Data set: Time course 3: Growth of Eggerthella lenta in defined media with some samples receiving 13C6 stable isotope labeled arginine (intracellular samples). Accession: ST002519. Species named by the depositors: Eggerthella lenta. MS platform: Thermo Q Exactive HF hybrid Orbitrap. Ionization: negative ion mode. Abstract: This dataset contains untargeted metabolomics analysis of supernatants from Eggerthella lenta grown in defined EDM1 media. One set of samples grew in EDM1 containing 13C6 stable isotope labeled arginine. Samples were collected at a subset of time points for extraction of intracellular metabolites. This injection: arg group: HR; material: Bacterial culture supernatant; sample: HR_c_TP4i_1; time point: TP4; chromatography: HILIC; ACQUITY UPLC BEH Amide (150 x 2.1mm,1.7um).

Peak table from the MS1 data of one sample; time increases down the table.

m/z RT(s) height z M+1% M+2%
61.9972 564 1.5e4 - - -
375.0787 565 1.9e5 - - -
252.0393 565 1.0e5 - - -
91.0002 565 2.2e4 - - -
233.1547 565 1.5e4 - - -
358.2534 566 1.9e5 - - -
177.1180 566 1.4e5 - - -
247.1121 566 1.1e5 - - -
399.2418 566 1.1e5 - - -
174.1016 566 1.0e5 - - -
631.3460 566 8.1e4 - - -
271.0815 566 8.0e4 - - -
242.1205 566 7.5e4 - - -
160.0823 566 5.8e4 - - -
533.3686 566 5.5e4 - - -
360.2534 566 5.4e4 - - -
636.3628 566 5.4e4 - - -
276.0982 566 5.3e4 - - -
156.0780 566 4.1e4 - - -
183.1129 566 4.1e4 - - -
456.2306 566 3.6e4 - - -
137.0965 566 3.5e4 - - -
334.1942 566 2.8e4 - - -
293.1176 566 2.7e4 - - -
137.0357 566 2.6e4 - - -
215.1014 566 2.5e4 - - -
278.0984 566 2.5e4 - - -
212.0178 566 2.1e4 - - -
89.8148 566 1.8e4 - - -
114.0197 566 1.6e4 - - -
116.0123 566 1.6e4 - - -
69.2761 566 1.5e4 - - -
404.2588 567 8.8e4 - - -
579.3744 567 8.1e4 - - -
178.4512 567 7.8e4 - - -
584.3912 567 7.2e4 - - -
179.8016 567 7.1e4 - - -
719.5216 567 6.5e4 - - -
451.2133 567 5.3e4 - - -
538.3856 567 5.1e4 - - -
98.9392 567 3.5e4 - - -
422.2525 567 3.3e4 - - -
155.0593 567 3.0e4 - - -
161.0947 567 2.3e4 - - -
119.0728 567 2.3e4 - - -
85.0044 567 2.0e4 - - -
129.9363 567 2.0e4 - - -
140.9861 567 1.8e4 - - -
132.9235 567 1.7e4 - - -
84.0092 567 1.6e4 - - -
381.2390 567 3.2e4 - - -
602.3847 567 2.9e4 - - -
113.0735 568 2.5e4 - - -
190.8885 568 1.9e4 - - -
293.1761 568 1.8e4 - - -
735.3434 569 4.5e4 - - -
217.0580 569 3.8e4 - - -
118.9268 569 2.9e4 - - -
123.0088 569 1.3e4 - - -
833.3205 569 2.1e4 - - -
479.2156 569 2.0e4 - - -
78.9719 569 1.4e4 - - -
116.0582 569 1.4e4 - - -
128.0616 569 1.2e4 - - -
111.0200 570 1.6e5 - - -
653.1883 570 6.6e4 - - -
91.0204 570 4.3e4 - - -
577.1927 570 3.3e4 - - -
78.9467 570 1.2e4 - - -
375.0787 571 1.7e5 - - -
299.0835 571 7.2e4 - - -
252.0393 571 4.9e4 - - -
751.1650 571 2.7e4 - - -
675.1703 571 2.3e4 - - -
773.1463 571 1.8e4 - - -
116.9960 571 1.7e4 - - -
428.9977 571 1.5e4 - - -
377.0263 571 1.3e4 - - -
473.0557 571 1.8e5 - - -
397.0606 571 7.6e4 - - -
571.0330 571 6.3e4 - - -
188.9417 571 5.7e4 - - -
495.0379 571 5.6e4 - - -
248.9219 571 5.3e4 - - -
593.0152 571 4.1e4 - - -
231.8682 571 3.1e4 - - -
185.9475 571 3.0e4 - - -
526.9751 571 1.6e4 - - -
191.0197 571 1.5e4 - - -
165.0193 571 1.4e4 - - -
390.8706 572 2.8e4 1 28 -
134.8947 572 2.2e4 - - -
210.9625 572 2.1e4 - - -
340.0972 572 1.8e4 - - -
614.9970 572 1.3e4 - - -
96.9864 573 8.4e4 - - -
133.0143 573 3.6e4 - - -
690.9926 573 2.6e4 - - -
669.0101 573 1.2e4 - - -
118.0510 574 1.6e5 - - -
135.0299 574 1.0e5 - - -
114.9341 574 7.5e4 - - -
96.9734 574 4.8e4 - - -
196.9509 574 2.5e4 - - -
517.0194 574 1.5e4 - - -
130.0510 574 1.8e5 - - -
102.0197 574 1.5e5 - - -
165.0405 574 5.9e4 - - -
132.0302 574 5.8e4 - - -
146.0459 574 4.7e4 - - -
282.0298 574 4.4e4 - - -
198.9179 574 4.2e4 - - -
180.1086 574 3.9e4 - - -
145.0983 574 3.0e4 - - -
390.9007 574 2.9e4 - - -
147.0299 574 1.9e4 - - -
321.0385 574 1.8e4 - - -
74.0248 574 1.4e4 - - -
158.9254 574 1.3e4 - - -
164.9571 575 1.7e5 - - -
234.0764 575 7.3e4 - - -
131.0826 575 5.3e4 - - -
236.0248 575 4.2e4 - - -
334.0014 575 3.8e4 - - -
135.0961 575 3.3e4 - - -
318.0164 575 2.5e4 - - -
510.8597 575 2.4e4 - - -
375.1315 575 2.3e4 - - -
219.0220 575 2.0e4 - - -
105.0194 575 1.8e4 - - -
427.1032 575 1.7e4 - - -
191.0315 575 1.7e4 - - -
373.1310 575 1.2e4 - - -
96.9660 576 4.4e4 - - -
132.9463 576 3.8e4 - - -
232.9445 576 2.6e4 - - -
96.9611 577 6.6e4 - - -
118.9269 577 4.4e4 - - -
385.9729 577 2.2e4 - - -
117.9287 577 1.7e5 1 8 -
118.0510 577 1.6e5 - - -
412.8828 577 1.4e5 - - -
336.8877 577 6.1e4 - - -
346.8429 577 3.8e4 - - -
444.8202 577 3.4e4 - - -
171.9106 577 2.3e4 - - -
115.9432 577 1.7e4 - - -
485.9505 578 3.1e4 - - -
134.9434 578 1.5e4 - - -
487.9461 578 1.3e4 - - -
389.9687 579 1.9e4 - - -
507.9320 579 1.5e4 - - -
605.9096 579 1.5e4 - - -
387.9733 580 4.5e4 - - -
284.0303 580 2.9e4 - - -
336.0019 580 2.3e4 - - -
91.0009 580 1.6e4 - - -
583.9279 580 1.6e4 - - -
196.9219 580 1.3e4 - - -
61.9975 580 3.1e4 - - -
192.9289 581 1.4e5 - - -
96.9603 581 1.2e5 - - -
146.9235 581 1.1e5 - - -
90.9337 581 7.2e4 - - -
148.9188 581 4.4e4 - - -
296.8719 581 3.9e4 - - -
148.9390 581 1.7e4 - - -
98.9491 581 1.5e4 - - -
254.9136 581 1.4e4 - - -
134.8947 583 5.4e4 - - -
446.8207 583 3.5e4 - - -
154.9050 583 2.3e4 - - -
200.8903 583 2.0e4 - - -
237.8977 584 5.3e4 - - -
194.9244 584 5.2e4 - - -
348.8434 584 2.9e4 - - -
92.9290 584 2.7e4 - - -
357.0437 584 2.6e4 - - -
468.8028 584 2.0e4 - - -
231.9441 584 1.7e4 - - -
197.8951 585 1.0e5 - - -
198.8945 585 6.0e4 - - -
210.9626 585 5.0e4 - - -
194.9005 585 5.0e4 - - -
434.8649 585 4.6e4 - - -
109.0295 585 3.0e4 - - -
186.9340 585 2.8e4 - - -
259.8587 585 2.5e4 - - -
318.8537 585 2.0e4 - - -
564.7794 585 1.7e4 - - -
370.8255 585 1.7e4 - - -
350.8390 585 1.3e4 - - -
448.8161 585 1.3e4 - - -
178.8843 586 8.4e4 - - -
362.8757 586 4.9e4 1 30 -
142.9751 586 4.8e4 - - -
294.8716 586 4.6e4 - - -
91.0204 586 4.1e4 - - -
532.8420 586 2.7e4 - - -
266.8825 586 2.5e4 - - -
